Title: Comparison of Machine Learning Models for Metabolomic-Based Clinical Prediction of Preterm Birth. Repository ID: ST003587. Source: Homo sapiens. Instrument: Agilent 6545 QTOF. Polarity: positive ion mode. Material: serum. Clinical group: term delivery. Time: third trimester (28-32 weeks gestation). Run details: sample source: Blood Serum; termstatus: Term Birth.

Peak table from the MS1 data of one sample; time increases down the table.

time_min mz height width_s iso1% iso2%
3.43 216.594 6.2e2 11 - -
3.43 126.091 6.0e2 3 - -
3.43 219.054 1.9e3 3 - -
3.43 144.102 1.2e3 3 - -
3.43 258.134 1.2e3 3 - -
3.44 569.291 1.3e3 4 28 -
3.44 117.102 9.2e2 4 - -
3.44 346.173 8.2e2 6 - -
3.44 827.450 5.9e2 6 - -
3.45 241.154 2.1e3 3 - -
3.45 693.366 8.6e2 3 36 -
3.46 478.251 4.5e3 7 22 -
3.46 267.133 3.3e3 4 13 -
3.46 531.277 6.1e2 13 - -
3.46 441.331 2.7e3 3 27 -
3.46 379.183 1.4e3 4 25 -
3.46 289.049 1.2e3 4 - -
3.46 200.128 1.2e3 3 - -
3.46 406.194 1.2e3 3 - -
3.46 543.292 1.1e3 6 - -
3.46 635.324 1.0e3 5 29 -
3.46 651.221 9.1e2 3 38 -
3.46 142.539 8.9e2 5 - -
3.46 462.220 8.4e2 9 - -
3.46 420.209 7.1e2 9 - -
3.46 450.200 6.0e2 4 - -
3.47 130.065 3.7e3 4 13 -
3.47 275.109 3.3e3 4 11 -
3.47 143.073 3.1e3 4 - -
3.47 142.065 2.3e3 3 - -
3.47 160.076 2.2e3 3 - -
3.47 302.147 1.9e3 3 - -
3.47 117.057 1.8e3 3 - -
3.47 115.054 1.3e3 3 - -
3.47 447.133 1.1e3 3 - -
3.47 431.168 1.0e3 3 - -
3.47 91.054 1.0e3 4 - -
3.47 589.307 7.6e2 2 - -
3.47 633.309 7.0e2 4 - -
3.47 249.061 2.4e3 6 14 -
3.47 270.094 1.5e3 4 - -
3.47 350.206 7.2e2 8 - -
3.47 224.068 5.7e2 2 - -
3.48 209.078 4.0e3 4 - -
3.48 229.104 3.5e3 5 12 -
3.48 335.090 9.9e2 5 - -
3.48 431.225 3.1e3 3 - -
3.48 301.125 3.0e3 6 - -
3.48 238.106 9.1e2 5 - -
3.48 256.116 7.2e2 7 - -
3.49 515.283 2.5e3 3 24 -
3.50 464.235 2.0e3 4 21 -
3.50 200.090 9.6e2 5 - -
3.50 283.173 7.8e2 4 - -
3.51 289.125 1.9e3 5 - -
3.51 161.065 1.3e3 4 - -
3.51 114.091 2.6e3 4 - -
3.51 172.053 1.4e3 3 - -
3.51 269.099 9.3e2 4 - -
3.51 297.093 6.5e2 5 - -
3.52 299.113 8.0e2 4 - -
3.52 185.115 2.0e3 4 - -
3.53 193.084 2.0e3 4 - -
3.53 173.107 2.0e3 3 - -
3.53 258.109 8.8e2 6 - -
3.53 102.091 7.1e2 5 - -
3.54 241.104 4.1e3 6 10 -
3.54 233.063 1.4e3 3 - -
3.54 115.075 5.8e2 3 - -
3.54 197.128 2.6e3 8 - -
3.54 237.159 2.1e3 3 20 -
3.54 189.123 1.7e3 3 - -
3.54 199.058 1.2e3 7 - -
3.54 602.313 7.6e2 3 - -
3.54 232.153 7.1e2 4 - -
3.55 231.170 4.4e3 3 12 -
3.55 337.173 2.7e3 4 17 -
3.55 388.183 1.1e3 4 - -
3.55 397.305 9.3e2 3 - -
3.55 253.154 7.7e2 4 - -
3.56 167.067 1.7e3 5 - -
3.56 335.157 1.0e3 8 - -
3.56 189.013 6.4e2 4 - -
3.56 410.227 2.9e3 6 19 -
3.56 271.115 2.7e3 4 13 -
3.56 693.366 6.2e2 7 - -
3.56 286.125 6.1e2 3 - -
3.57 291.132 1.1e3 6 - -
3.57 126.039 9.8e2 4 - -
3.57 325.125 6.5e2 5 - -
3.57 153.052 4.3e3 3 - -
3.57 261.064 2.9e3 4 9 -
3.57 150.043 2.8e3 3 - -
3.57 187.028 2.5e3 4 - -
3.57 299.079 1.4e3 3 - -
3.57 193.045 8.7e2 4 - -
3.57 591.298 5.9e2 5 - -
3.58 169.017 4.6e3 3 - -
3.58 433.212 1.6e3 6 - -
3.58 379.133 1.2e3 3 - -
